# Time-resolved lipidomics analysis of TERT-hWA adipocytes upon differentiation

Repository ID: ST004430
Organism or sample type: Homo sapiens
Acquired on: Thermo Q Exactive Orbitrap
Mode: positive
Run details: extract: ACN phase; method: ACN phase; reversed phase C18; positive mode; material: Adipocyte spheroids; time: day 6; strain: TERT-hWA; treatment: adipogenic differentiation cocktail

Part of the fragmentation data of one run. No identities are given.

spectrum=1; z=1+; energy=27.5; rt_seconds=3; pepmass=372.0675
51.9504=0.31
90.9773=0.96
98.9847=0.95
164.9218=0.33
174.9923=0.76
175.1229=0.28
251.0345=0.32
294.2786=0.32
327.0782=1.00
//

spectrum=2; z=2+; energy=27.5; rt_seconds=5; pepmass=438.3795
65.9903=0.52
65.9923=0.27
89.0603=0.58
90.9773=0.15
97.0053=0.13
97.0086=0.14
133.0862=0.85
164.9208=0.37
166.9164=0.10
177.1126=0.16
195.1232=0.13
232.9081=0.10
239.1493=1.00
757.8796=0.12
//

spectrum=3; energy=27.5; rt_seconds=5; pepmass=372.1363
51.9278=0.17
82.9456=0.24
90.9773=1.00
96.9532=0.19
98.9849=0.57
124.0444=0.19
164.9211=0.38
174.9926=0.40
251.0007=0.19
253.2738=0.22
275.7186=0.19
327.0789=0.47
342.2025=0.23
364.9719=0.20
//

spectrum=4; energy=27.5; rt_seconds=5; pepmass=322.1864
97.0081=1.00
104.0810=0.45
107.9672=0.46
125.1257=0.52
137.0024=0.41
179.0901=0.43
180.8945=0.54
187.0971=0.60
238.9315=0.46
//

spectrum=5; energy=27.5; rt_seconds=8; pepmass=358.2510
88.9956=0.07
90.9773=0.08
91.0549=0.56
97.0066=0.19
97.9419=0.07
115.0000=0.07
149.0235=0.38
164.9209=1.00
191.0706=0.07
215.0836=0.26
222.8794=0.51
224.8831=0.07
232.9084=0.19
289.9307=0.08
//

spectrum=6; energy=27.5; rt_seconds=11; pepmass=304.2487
62.9914=0.05
69.0707=0.06
83.0925=0.05
90.9774=1.00
97.0054=0.06
97.0082=0.17
111.1174=0.38
140.1478=0.05
187.0933=0.06
//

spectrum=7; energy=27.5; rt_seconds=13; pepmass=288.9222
90.9773=1.00
220.9350=0.18
//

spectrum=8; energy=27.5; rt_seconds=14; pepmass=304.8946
65.9858=0.13
65.9878=0.05
90.9773=1.00
97.0086=0.04
//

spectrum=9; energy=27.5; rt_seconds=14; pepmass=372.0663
52.8928=0.27
63.0680=0.29
68.0671=0.29
74.0366=0.31
82.9455=0.30
86.8764=0.27
90.9774=1.00
97.0061=0.51
97.0091=0.63
98.9848=0.68
145.0058=0.33
174.9928=0.94
327.0788=0.85
345.0269=0.35
//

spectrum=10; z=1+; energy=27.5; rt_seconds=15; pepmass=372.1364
74.0904=0.17
77.8998=0.23
90.9774=1.00
97.0074=0.54
98.9847=0.50
106.1110=0.18
130.9101=0.17
174.9924=0.40
236.1929=0.23
251.0007=0.36
327.0788=0.54
347.7279=0.18
//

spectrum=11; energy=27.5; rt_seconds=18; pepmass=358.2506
59.0499=0.08
66.0677=0.09
66.0695=0.75
90.9772=0.09
91.0549=0.66
97.0087=0.21
97.0961=0.07
149.0238=0.35
159.0213=0.10
164.9208=1.00
209.0814=0.10
215.0838=0.17
222.8795=0.73
232.9082=0.14
//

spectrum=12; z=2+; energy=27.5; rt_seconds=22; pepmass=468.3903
66.3982=0.17
66.4058=0.52
66.4077=0.58
80.9486=0.19
89.0603=0.90
97.0061=0.27
97.0088=0.18
128.9540=0.48
133.0861=1.00
164.9213=0.18
177.1128=0.32
193.9340=0.14
283.1757=0.48
729.2109=0.14
//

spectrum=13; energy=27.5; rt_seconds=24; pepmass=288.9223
90.9773=1.00
220.9349=0.22
//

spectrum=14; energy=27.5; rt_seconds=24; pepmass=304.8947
90.9773=1.00
//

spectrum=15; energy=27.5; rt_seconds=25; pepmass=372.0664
58.0556=0.07
65.9954=1.00
68.9415=0.08
74.0486=0.09
89.0572=0.07
89.1090=0.07
90.9773=0.29
97.0081=0.29
98.9847=0.34
127.0960=0.08
174.9926=0.23
251.0003=0.12
327.0789=0.28
345.7254=0.09
//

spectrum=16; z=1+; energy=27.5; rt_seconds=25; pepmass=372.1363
90.9775=1.00
91.9680=0.17
97.0071=0.61
98.9848=0.50
126.1404=0.20
140.1083=0.18
146.8241=0.20
164.9206=0.26
174.9929=0.25
251.0008=0.32
253.7336=0.17
288.3473=0.22
316.7917=0.20
327.0795=0.30
//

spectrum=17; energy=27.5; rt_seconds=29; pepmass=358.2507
76.9237=0.07
90.9772=0.08
91.0549=0.64
97.0064=0.17
149.0239=0.35
164.9209=1.00
215.0835=0.13
222.8795=0.53
231.9789=0.08
232.9085=0.18
238.1371=0.07
270.7787=0.07
290.1823=0.07
291.2498=0.06
//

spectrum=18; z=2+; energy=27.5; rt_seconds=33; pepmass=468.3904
66.4030=0.16
66.4077=0.32
66.4095=0.74
89.0605=0.68
97.0064=0.32
128.9538=0.36
133.0863=1.00
177.1127=0.38
180.3785=0.12
216.9235=0.22
235.0363=0.12
239.1500=0.25
283.1758=0.93
301.3447=0.12
//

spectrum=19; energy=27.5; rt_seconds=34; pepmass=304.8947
90.9773=1.00
//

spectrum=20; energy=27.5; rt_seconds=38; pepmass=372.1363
62.9545=0.16
64.0134=0.16
90.9774=1.00
97.0073=0.44
98.9847=0.45
158.9646=0.21
164.9209=0.24
174.9925=0.26
194.2504=0.15
246.0109=0.16
250.9213=0.18
//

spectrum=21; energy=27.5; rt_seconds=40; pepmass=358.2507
80.9487=0.07
88.0810=0.06
90.9773=0.10
91.0549=0.62
96.9226=0.06
97.0069=0.22
149.0238=0.24
164.9208=1.00
167.2144=0.07
193.1245=0.08
215.0837=0.24
221.9388=0.08
222.8797=0.48
232.9084=0.18
//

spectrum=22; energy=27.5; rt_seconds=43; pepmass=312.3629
80.9486=1.00
91.0549=0.08
138.9067=0.09
196.8654=0.12
312.3628=0.24
//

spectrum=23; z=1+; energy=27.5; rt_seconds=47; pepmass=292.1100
262.0632=0.04
277.0871=0.03
292.1105=1.00
//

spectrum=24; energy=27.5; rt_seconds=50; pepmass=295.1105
90.9773=0.74
158.9644=0.39
265.0639=0.03
295.1109=1.00
//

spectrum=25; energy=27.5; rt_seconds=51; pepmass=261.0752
80.9486=0.13
82.9456=0.34
135.0032=0.13
217.0861=0.14
217.1049=0.25
243.1014=0.83
261.0753=1.00
//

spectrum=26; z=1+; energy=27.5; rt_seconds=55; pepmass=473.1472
97.0068=0.02
205.0239=0.02
409.1759=0.37
409.2032=0.02
417.0851=0.06
473.1476=1.00
//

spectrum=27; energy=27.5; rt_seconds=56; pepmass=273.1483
74.0973=1.00
97.0073=0.40
161.1004=0.34
181.0892=0.58
229.1221=0.87
255.1746=0.46
//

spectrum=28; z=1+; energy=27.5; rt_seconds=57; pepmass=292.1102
260.0844=0.01
262.0634=0.04
277.0869=0.03
292.1104=1.00
//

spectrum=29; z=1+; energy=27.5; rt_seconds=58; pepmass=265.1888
80.9486=0.02
181.0651=0.02
191.1047=0.01
265.1892=1.00
//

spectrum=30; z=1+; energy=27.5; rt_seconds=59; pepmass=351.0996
69.0054=0.45
82.0953=0.44
87.0132=0.40
96.9223=0.75
97.0063=1.00
97.0090=0.47
101.0604=0.57
151.0967=0.58
153.8421=0.41
333.2050=0.55
//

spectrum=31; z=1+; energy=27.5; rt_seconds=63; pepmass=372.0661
74.0973=0.09
80.9486=0.49
82.9456=0.10
97.0081=0.12
98.9848=1.00
117.0552=0.09
138.9067=0.15
140.9041=0.07
159.0423=0.14
174.9925=0.93
196.8655=0.09
198.8624=0.12
235.0506=0.12
251.0009=0.27
//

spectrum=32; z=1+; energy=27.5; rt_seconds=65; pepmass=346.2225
52.9394=0.17
68.9128=0.19
82.9456=0.19
97.0061=0.38
97.0090=0.20
98.9847=1.00
113.0602=0.20
141.9516=0.16
172.9555=0.31
174.9530=0.28
174.9928=0.21
184.8996=0.17
230.1088=0.16
286.1271=0.25
//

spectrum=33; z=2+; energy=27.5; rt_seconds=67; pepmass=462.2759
66.2813=0.19
66.2833=0.11
80.9486=0.10
82.9451=0.04
97.0081=0.08
119.0860=1.00
120.0893=0.56
121.0925=0.09
135.0808=0.22
136.0842=0.16
137.0872=0.05
283.1447=0.05
359.0292=0.11
417.2182=0.04
//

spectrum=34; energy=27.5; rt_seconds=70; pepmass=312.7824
57.0708=0.04
59.0500=0.05
80.9486=0.84
82.9456=0.04
91.0549=1.00
97.0070=0.05
138.9066=0.09
149.0236=0.30
159.0212=0.06
191.0709=0.04
196.8656=0.08
209.0815=0.08
275.1411=0.06
//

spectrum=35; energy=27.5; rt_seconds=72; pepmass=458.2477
72.0815=0.05
80.9486=0.23
90.9773=0.07
97.0074=0.13
164.9211=0.17
196.8660=0.05
222.8793=0.22
224.8759=0.18
280.8387=0.06
282.8350=0.09
301.0648=0.23
357.1274=1.00
413.1905=0.17
417.1854=0.19
//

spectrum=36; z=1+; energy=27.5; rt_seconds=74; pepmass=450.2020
409.1760=1.00
//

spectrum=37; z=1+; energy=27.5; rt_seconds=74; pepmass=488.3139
102.1283=1.00
//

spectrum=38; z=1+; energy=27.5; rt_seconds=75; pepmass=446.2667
59.0613=0.09
60.0565=1.00
60.0817=0.68
97.0067=0.06
331.1311=0.38
387.1936=0.18
//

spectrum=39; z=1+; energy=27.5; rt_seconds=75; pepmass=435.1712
53.9523=0.02
80.9486=0.03
82.9457=0.02
97.0087=0.05
122.1541=0.02
164.9212=0.03
208.8441=0.02
226.8580=0.02
332.1314=0.02
333.1368=0.26
334.1388=0.38
389.2000=0.06
390.2023=0.20
435.1726=1.00
//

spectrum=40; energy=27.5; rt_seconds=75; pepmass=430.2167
57.0708=0.06
80.9486=0.30
90.9773=0.05
97.0067=0.19
196.8660=0.04
198.8627=0.06
301.0646=0.20
311.2950=0.06
331.1313=0.14
357.1276=1.00
387.1940=0.05
412.1939=0.09
413.1897=0.08
417.1854=0.17
//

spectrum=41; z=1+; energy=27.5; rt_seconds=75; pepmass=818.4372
331.1310=0.75
387.1938=1.00
//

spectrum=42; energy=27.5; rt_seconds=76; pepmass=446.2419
59.0613=0.09
60.0565=1.00
60.0817=0.70
97.0074=0.05
331.1307=0.40
387.1935=0.19
//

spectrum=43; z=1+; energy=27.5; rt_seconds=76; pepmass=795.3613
409.1759=1.00
//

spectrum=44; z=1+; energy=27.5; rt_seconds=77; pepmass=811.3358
97.0080=0.09
425.1497=1.00
425.2123=0.05
//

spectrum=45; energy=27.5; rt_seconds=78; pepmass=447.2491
60.0565=0.32
60.0817=0.21
61.0769=1.00
97.0081=0.12
164.9211=0.05
331.1324=0.14
332.1339=0.11
387.1935=0.04
388.1967=0.07
//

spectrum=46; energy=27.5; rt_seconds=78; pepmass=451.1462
80.9485=0.07
97.0077=0.07
331.1312=0.04
409.1754=0.11
410.1792=1.00
//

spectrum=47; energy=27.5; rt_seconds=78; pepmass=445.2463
59.0613=1.00
97.0064=0.09
//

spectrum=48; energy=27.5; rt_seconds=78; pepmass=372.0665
80.9485=0.52
82.9457=0.19
89.9885=0.18
90.9531=0.18
97.0075=1.00
98.9847=0.31
159.1168=0.18
162.9299=0.20
174.9927=0.35
200.0956=0.18
230.1875=0.18
251.0012=0.22
327.0790=0.50
331.1311=0.33
//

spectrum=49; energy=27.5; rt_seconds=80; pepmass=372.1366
80.9485=0.81
82.9455=0.33
88.0286=0.23
90.9773=0.39
97.0065=0.66
97.0093=0.25
98.9848=0.55
103.9749=0.21
106.9515=0.26
154.1685=0.21
174.9928=0.52
198.8624=0.29
210.0032=0.24
327.0786=1.00
//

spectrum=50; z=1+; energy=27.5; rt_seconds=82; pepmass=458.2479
66.0478=0.56
66.0498=0.65
80.9486=0.59
90.9774=0.20
97.0052=0.20
97.0082=0.38
164.9211=0.27
216.9233=0.21
222.8796=0.32
224.8762=0.30
282.8357=0.23
301.0648=0.18
357.1273=1.00
417.1861=0.34
//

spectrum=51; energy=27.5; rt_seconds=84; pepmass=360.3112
66.0432=1.00
66.0452=0.19
76.0089=0.11
80.9486=0.16
83.0864=0.12
96.9226=0.20
97.0073=0.47
135.1172=0.23
164.9211=0.64
176.1626=0.11
191.1795=0.16
206.1397=0.10
211.1524=0.11
224.8766=0.46
//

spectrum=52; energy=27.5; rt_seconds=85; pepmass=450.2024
80.9487=0.18
90.9775=0.04
97.0062=0.09
409.1759=1.00
//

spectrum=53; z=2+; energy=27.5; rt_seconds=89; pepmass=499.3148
89.0603=0.24
90.9773=0.27
97.0059=0.13
105.0705=1.00
133.0863=0.16
158.9643=0.37
164.9210=0.21
177.1125=0.08
225.1287=0.06
226.9519=0.43
260.4277=0.06
294.8788=0.09
316.5366=0.06
685.5479=0.06
//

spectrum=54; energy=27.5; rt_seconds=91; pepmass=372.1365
66.0660=1.00
66.0680=0.69
80.9485=0.23
82.9456=0.20
90.9773=0.19
97.0080=0.43
98.9849=0.23
164.9208=0.18
174.9927=0.28
183.1228=0.17
199.8513=0.18
282.2739=0.16
313.7020=0.19
327.0789=0.33
//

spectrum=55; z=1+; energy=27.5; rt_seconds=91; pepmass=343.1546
80.9486=0.34
90.9773=0.14
97.0073=0.06
105.0341=0.43
163.0757=1.00
164.9208=0.15
240.2327=0.16
//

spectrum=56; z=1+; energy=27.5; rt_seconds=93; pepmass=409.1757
65.9054=0.11
80.9486=0.02
90.9772=0.02
97.0076=0.04
134.0380=0.01
164.9211=0.07
222.8796=0.04
224.8764=0.02
251.0470=0.01
252.0511=0.01
282.8354=0.01
396.7025=0.01
399.0914=0.01
409.1760=1.00
//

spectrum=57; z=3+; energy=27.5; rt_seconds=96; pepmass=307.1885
66.2292=0.11
164.9209=1.00
180.8946=0.06
307.1888=0.56
//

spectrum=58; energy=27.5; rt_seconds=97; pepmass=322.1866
52.0701=0.30
62.0506=0.32
80.9485=0.52
97.0076=1.00
105.9530=0.38
115.0758=0.54
118.0601=0.35
138.1615=0.34
157.0504=0.57
164.9210=0.44
180.8949=0.72
187.0972=0.86
225.2839=0.36
258.1864=0.42
//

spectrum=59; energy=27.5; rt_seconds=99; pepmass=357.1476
63.0766=0.02
71.9438=0.03
90.9773=0.26
97.0070=0.10
100.9354=0.02
138.9339=0.02
164.9208=0.06
175.0157=0.07
187.0887=0.03
220.9351=0.21
231.0798=0.03
235.0734=0.03
322.1834=0.03
357.1478=1.00
//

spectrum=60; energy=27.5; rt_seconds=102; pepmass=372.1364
57.0707=0.49
60.0816=0.66
90.9772=0.83
97.0059=0.65
97.0091=0.59
98.9847=0.96
107.0708=0.94
166.1375=0.34
167.1278=0.34
174.9924=0.60
250.1236=0.33
323.7986=0.40
326.2162=1.00
327.0789=0.61
//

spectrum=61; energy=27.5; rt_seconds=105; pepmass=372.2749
71.0864=0.11
80.9484=0.11
90.9774=1.00
97.0060=0.28
98.9848=0.23
107.0709=0.51
107.9674=0.12
174.9928=0.29
215.9010=0.12
222.1231=0.10
236.9078=0.18
310.7321=0.11
326.2155=0.11
327.0784=0.41
//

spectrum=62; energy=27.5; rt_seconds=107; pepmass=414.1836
58.0663=0.36
80.9486=0.80
82.9456=0.58
90.9773=0.81
97.0064=1.00
97.0095=0.69
102.1284=0.50
158.1078=0.35
220.9351=0.97
230.9283=0.33
271.7682=0.36
288.2285=0.37
299.7938=0.36
327.0792=0.89
//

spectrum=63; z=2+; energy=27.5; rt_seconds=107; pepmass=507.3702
71.0863=0.10
80.0551=0.07
85.1019=0.16
87.0447=0.15
89.0604=1.00
97.0073=0.18
124.0810=0.11
133.0862=0.83
149.1176=0.07
155.0991=0.11
177.1126=0.43
199.1254=0.07
221.1392=0.11
306.8521=0.12
//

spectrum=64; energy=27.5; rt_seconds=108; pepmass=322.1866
52.0311=0.32
64.0596=0.33
80.9486=0.62
89.0604=0.43
97.0057=0.66
97.0087=0.73
109.1498=0.31
155.0730=0.34
164.9206=0.34
169.9031=0.34
180.8945=0.35
187.0971=1.00
208.1337=0.60
//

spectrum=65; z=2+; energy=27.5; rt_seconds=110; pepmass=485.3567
71.0863=0.19
85.1018=0.14
87.0448=0.12
89.0604=1.00
97.0077=0.20
102.0680=0.07
124.0814=0.07
133.0863=0.98
149.1176=0.15
155.0995=0.10
164.9213=0.09
177.1125=0.51
199.1261=0.08
221.1389=0.19
//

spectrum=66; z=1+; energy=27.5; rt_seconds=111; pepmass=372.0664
53.0445=0.12
65.9012=1.00
65.9032=0.88
80.9485=0.16
81.9227=0.12
90.9773=0.42
97.0076=0.66
98.9847=0.41
174.9924=0.21
269.2675=0.39
327.0789=0.29
//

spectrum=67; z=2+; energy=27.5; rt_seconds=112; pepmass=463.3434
71.0863=0.22
85.1018=0.17
87.0447=0.11
89.0604=0.97
97.0061=0.18
102.0681=0.10
107.0709=0.08
133.0863=1.00
149.1174=0.15
155.0993=0.15
177.1125=0.47
199.1257=0.14
221.1386=0.11
283.1751=0.09
//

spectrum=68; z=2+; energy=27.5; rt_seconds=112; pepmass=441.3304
66.4063=0.29
71.0863=0.30
85.1019=0.18
87.0448=0.11
89.0604=1.00
90.9773=0.39
97.0085=0.08
102.0683=0.08
133.0863=0.84
149.1177=0.12
158.9645=0.19
177.1124=0.35
199.1257=0.08
221.1390=0.09
//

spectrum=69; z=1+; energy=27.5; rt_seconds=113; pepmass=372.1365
80.9485=0.05
90.9773=0.16
93.9184=0.05
97.0074=0.25
98.9848=0.15
106.0530=0.06
113.1007=0.06
135.1807=0.05
174.9926=0.09
268.2644=0.32
269.2675=1.00
327.0789=0.16
350.2491=0.06
//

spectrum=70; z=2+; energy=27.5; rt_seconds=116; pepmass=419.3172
66.1594=0.30
66.1615=0.31
71.0863=0.38
85.1019=0.34
89.0604=0.98
97.0085=0.12
102.0682=0.13
107.0708=0.13
124.0811=0.12
133.0863=1.00
149.1176=0.17
155.0995=0.13
164.9210=0.20
177.1126=0.66
//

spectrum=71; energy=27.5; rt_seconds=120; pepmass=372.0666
71.0688=0.05
82.9456=0.07
87.8768=0.06
92.9005=0.05
97.0070=0.25
98.9848=0.13
112.8541=0.05
164.9211=0.08
174.9927=0.15
268.2644=0.24
269.2675=1.00
327.0788=0.10
//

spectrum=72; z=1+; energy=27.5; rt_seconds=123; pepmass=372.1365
80.9487=0.17
82.9455=0.12
90.9773=0.29
97.0067=0.24
97.0094=0.11
98.9848=0.30
112.9162=0.11
174.9925=0.24
231.0871=0.11
251.0003=0.20
268.2643=0.19
269.2673=1.00
287.8395=0.11
327.0792=0.24
//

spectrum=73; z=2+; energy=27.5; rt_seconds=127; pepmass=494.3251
164.9212=0.05
184.0738=1.00
222.8793=0.08
232.9086=0.17
290.8673=0.10
300.8959=0.06
//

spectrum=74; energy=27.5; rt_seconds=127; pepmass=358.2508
78.9155=0.06
91.0549=0.68
96.9224=0.11
97.0075=0.18
101.1375=0.06
149.0235=0.41
159.0215=0.08
164.9209=1.00
215.0838=0.23
222.8797=0.45
232.9083=0.10
320.9181=0.06
321.8657=0.06
330.7560=0.06
//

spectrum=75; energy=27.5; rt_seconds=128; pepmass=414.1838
80.9486=1.00
82.9457=0.41
87.0684=0.18
90.9774=0.75
97.0077=0.71
123.0333=0.21
155.8437=0.22
164.9211=0.30
181.8168=0.20
196.2098=0.19
220.9349=0.46
268.2016=0.19
327.0786=0.93
369.1258=0.43
//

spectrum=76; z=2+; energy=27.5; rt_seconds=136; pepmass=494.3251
86.0971=0.06
104.1076=0.78
184.0738=1.00
232.9082=0.05
476.3145=0.11
494.3254=0.23
//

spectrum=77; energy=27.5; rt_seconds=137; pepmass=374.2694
90.9773=0.38
97.0077=0.34
98.9848=0.35
164.9208=1.00
174.9926=0.24
176.9906=0.11
180.8953=0.20
187.1124=0.39
227.1292=0.15
252.9978=0.11
293.0944=0.11
303.0693=0.12
306.8521=0.84
348.9806=0.12
//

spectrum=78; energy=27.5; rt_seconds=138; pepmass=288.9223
90.9773=1.00
97.0080=0.05
220.9351=0.15
//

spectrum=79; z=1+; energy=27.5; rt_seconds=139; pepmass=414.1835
65.8966=1.00
80.9486=0.22
80.9592=0.10
82.9458=0.18
90.9773=0.31
97.0077=0.40
107.0221=0.09
164.9209=0.23
220.9355=0.16
327.0788=0.38
369.1255=0.29
//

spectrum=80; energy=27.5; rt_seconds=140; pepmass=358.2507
80.9486=0.09
91.0549=0.63
95.0865=0.08
96.9223=0.10
97.0081=0.21
149.0237=0.39
164.9208=1.00
215.0836=0.32
222.8797=0.77
232.9083=0.18
253.1954=0.27
282.2122=0.09
313.2162=0.14
//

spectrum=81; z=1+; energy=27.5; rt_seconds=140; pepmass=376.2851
97.0063=0.20
105.0670=0.10
161.0293=0.10
164.9211=0.43
173.9986=0.08
222.8791=0.17
253.1957=1.00
300.0146=0.08
313.2169=0.41
346.1070=0.11
//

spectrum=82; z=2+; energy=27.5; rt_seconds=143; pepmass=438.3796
66.0460=0.20
66.0480=0.32
89.0604=0.57
90.9773=0.09
97.0076=0.17
133.0863=1.00
149.1176=0.09
151.0967=0.13
164.9209=0.20
177.1128=0.18
195.1230=0.10
207.1238=0.09
227.2012=0.12
239.1493=0.96
//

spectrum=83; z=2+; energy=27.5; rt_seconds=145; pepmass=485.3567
71.0864=0.24
85.1020=0.20
87.0447=0.10
89.0604=1.00
97.0084=0.15
117.0916=0.12
121.0652=0.07
133.0863=0.73
149.1176=0.09
164.9210=0.07
165.0913=0.08
177.1128=0.24
247.2065=0.07
291.2324=0.09
//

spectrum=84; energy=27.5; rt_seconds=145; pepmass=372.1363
74.8745=0.22
90.9773=1.00
95.0863=0.27
97.0055=0.45
97.0089=0.65
98.9848=0.86
142.9388=0.26
144.9902=0.24
174.9925=0.61
279.8018=0.23
327.0785=0.85
//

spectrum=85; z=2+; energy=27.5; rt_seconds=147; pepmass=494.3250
97.0086=0.04
104.1076=0.83
164.9210=0.07
184.0738=1.00
222.8799=0.09
232.9086=0.12
290.8673=0.09
300.8951=0.07
368.8233=0.04
476.3153=0.12
494.3253=0.22
//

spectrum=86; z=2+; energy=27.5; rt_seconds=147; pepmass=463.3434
66.1699=0.31
66.1719=0.11
71.0864=0.22
85.1019=0.16
87.0448=0.09
89.0604=1.00
97.0060=0.08
97.0087=0.07
102.0681=0.08
117.0915=0.09
124.0812=0.06
133.0863=0.81
149.1176=0.13
177.1123=0.34
//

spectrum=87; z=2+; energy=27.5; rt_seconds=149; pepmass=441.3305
65.8816=0.28
71.0864=0.34
85.1019=0.23
87.0448=0.10
89.0604=1.00
90.9774=0.27
97.0081=0.10
121.0654=0.20
133.0863=0.82
149.1175=0.13
158.9644=0.17
165.0913=0.25
177.1127=0.36
247.2063=0.10
//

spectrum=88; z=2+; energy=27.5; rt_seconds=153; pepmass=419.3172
66.0054=0.64
71.0863=0.25
80.0552=0.12
85.1018=0.25
87.0811=0.11
89.0604=1.00
90.9773=0.16
97.0081=0.21
124.0810=0.13
133.0862=0.96
149.1176=0.21
164.9210=0.17
177.1124=0.34
401.1752=0.24
//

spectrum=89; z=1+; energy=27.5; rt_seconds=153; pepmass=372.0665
61.0567=0.28
73.0292=0.29
90.9772=1.00
92.8714=0.27
97.0056=0.40
97.0089=0.71
98.9848=0.67
107.9673=0.40
174.9926=0.51
229.9428=0.32
251.0004=0.27
259.9637=0.27
278.8987=0.29
327.0785=0.81
//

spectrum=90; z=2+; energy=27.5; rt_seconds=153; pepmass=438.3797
66.0502=0.14
66.0522=0.33
89.0604=0.77
90.9773=0.07
97.0058=0.08
97.0089=0.08
133.0863=0.92
149.1176=0.07
158.9645=0.08
164.9208=0.18
177.1126=0.18
227.2007=0.09
232.9083=0.06
239.1494=1.00
//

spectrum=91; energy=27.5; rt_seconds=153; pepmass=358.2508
53.0218=0.06
82.9454=0.06
87.9363=0.07
91.0549=0.98
96.9223=0.08
97.0070=0.22
149.0236=0.44
164.9208=1.00
209.0813=0.07
215.0837=0.26
222.8797=0.60
232.9088=0.13
250.7499=0.07
289.3199=0.07
//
